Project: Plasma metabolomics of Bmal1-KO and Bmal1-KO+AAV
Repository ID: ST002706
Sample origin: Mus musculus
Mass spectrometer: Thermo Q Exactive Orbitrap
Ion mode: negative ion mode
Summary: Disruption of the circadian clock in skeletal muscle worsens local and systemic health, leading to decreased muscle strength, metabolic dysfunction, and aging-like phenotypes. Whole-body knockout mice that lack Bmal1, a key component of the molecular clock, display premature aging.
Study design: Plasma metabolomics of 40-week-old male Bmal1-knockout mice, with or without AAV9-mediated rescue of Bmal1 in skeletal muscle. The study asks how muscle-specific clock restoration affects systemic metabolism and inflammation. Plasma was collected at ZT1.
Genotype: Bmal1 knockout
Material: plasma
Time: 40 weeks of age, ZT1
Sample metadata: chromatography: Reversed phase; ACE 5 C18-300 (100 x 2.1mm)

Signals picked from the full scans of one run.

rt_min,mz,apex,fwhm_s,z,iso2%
10.66,498.289,1.4e5,5,-,-
10.67,229.144,8.7e5,3,1,1
10.67,201.149,1.7e5,5,1,-
10.67,297.132,1.1e5,3,1,-
10.68,277.072,1.4e5,4,1,-
10.68,329.233,2.7e5,4,1,4
10.68,287.222,2.1e5,3,1,-
10.68,151.040,1.2e5,4,1,-
10.69,171.103,3.0e5,4,1,-
10.69,224.129,1.9e5,6,1,-
10.71,310.163,1.6e5,3,1,-
10.71,202.051,1.1e5,3,1,-
10.72,130.066,1.1e5,3,-,-
10.73,157.012,4.2e5,49,-,-
10.73,188.071,3.3e5,2,1,-
10.73,181.087,1.6e5,4,1,-
10.73,174.002,1.1e5,18,-,-
10.73,256.059,3.7e5,2,1,-
10.73,324.046,2.6e5,3,1,-
10.73,168.030,1.1e5,8,1,-
10.73,241.106,1.0e5,4,-,-
10.74,173.118,7.5e5,3,1,-
10.75,325.163,1.2e5,3,1,-
10.77,183.102,3.7e5,3,1,-
10.77,185.118,3.4e5,3,1,-
10.77,227.129,2.6e5,12,-,-
10.77,453.286,2.1e5,2,1,6
10.77,216.066,1.6e5,3,1,-
10.77,287.223,1.5e5,3,1,-
10.77,291.044,1.1e5,3,1,-
10.77,345.155,1.1e5,3,1,-
10.78,222.113,1.7e5,3,1,-
10.79,263.129,1.1e5,3,1,-
10.79,498.289,3.3e5,3,1,8
10.79,225.074,1.4e5,5,1,-
10.80,225.149,3.2e5,3,1,-
10.80,375.184,2.6e5,4,1,-
10.80,209.118,9.8e4,4,1,-
10.81,267.087,2.9e5,3,1,-
10.81,381.183,3.4e5,3,1,32
10.81,459.200,1.3e5,3,1,-
10.83,224.129,2.5e5,3,1,-
10.84,169.087,1.3e5,5,-,-
10.84,271.155,1.1e5,3,1,-
10.84,335.125,2.8e5,3,1,3
10.86,244.043,3.9e5,3,1,4
10.89,190.928,8.6e5,2,1,7
10.89,146.938,7.9e5,2,1,-
10.89,206.046,6.7e5,1,-,-
10.89,160.842,6.3e5,1,-,-
10.89,162.839,5.9e5,1,-,-
10.89,280.119,3.4e5,1,1,-
10.89,201.023,3.4e5,2,1,4
10.89,102.956,2.7e5,48,-,-
10.89,227.129,2.5e5,3,1,-
10.89,231.931,2.4e5,2,1,-
10.89,170.871,2.3e5,1,-,-
10.89,180.899,2.0e5,2,-,-
10.89,164.836,1.8e5,1,-,-
10.89,126.881,1.8e5,1,-,-
10.89,207.931,1.6e5,3,1,-
10.89,172.868,1.6e5,1,-,-
10.89,321.043,1.3e5,2,1,-
10.89,128.878,1.1e5,1,-,-
10.89,136.910,1.1e5,1,-,-
10.89,187.942,1.1e5,2,-,-
10.89,104.954,1.0e5,25,-,-
10.89,258.916,9.9e4,2,-,-
10.89,102.948,9.7e4,2,-,-
10.89,330.138,1.9e5,3,1,-
10.89,113.989,1.2e5,81,-,-
10.90,180.973,3.6e5,50,-,-
10.91,328.122,7.4e5,3,1,4
10.91,198.059,3.5e5,3,1,5
10.91,257.176,1.3e5,3,1,-
10.91,453.285,1.2e5,3,1,-
10.91,199.079,9.6e4,3,1,14
10.91,246.117,4.6e5,3,1,4
10.91,403.270,9.9e4,4,1,-
10.92,290.101,2.0e5,3,1,-
10.94,228.160,9.4e4,3,1,-
10.94,346.170,2.7e5,3,1,4
10.94,345.155,1.8e5,3,-,-
10.95,209.082,1.9e5,3,1,-
10.96,431.207,4.6e5,3,1,6
10.96,165.055,1.4e5,3,1,-
10.97,369.155,1.3e5,3,1,-
10.97,215.129,1.2e5,4,1,-
10.97,169.123,1.2e5,3,1,-
10.98,226.145,3.8e5,3,1,-
10.99,775.679,1.3e5,3,1,-
11.00,316.947,1.7e5,48,-,-
11.00,129.976,1.2e5,48,-,-
11.01,248.960,2.9e5,50,-,-
11.01,235.108,1.2e5,3,1,-
11.02,229.144,7.7e5,3,-,-
11.04,225.113,9.5e4,3,-,-
11.05,271.155,1.0e5,6,1,-
11.05,342.153,2.2e5,4,-,-
11.06,360.097,1.9e5,3,1,-
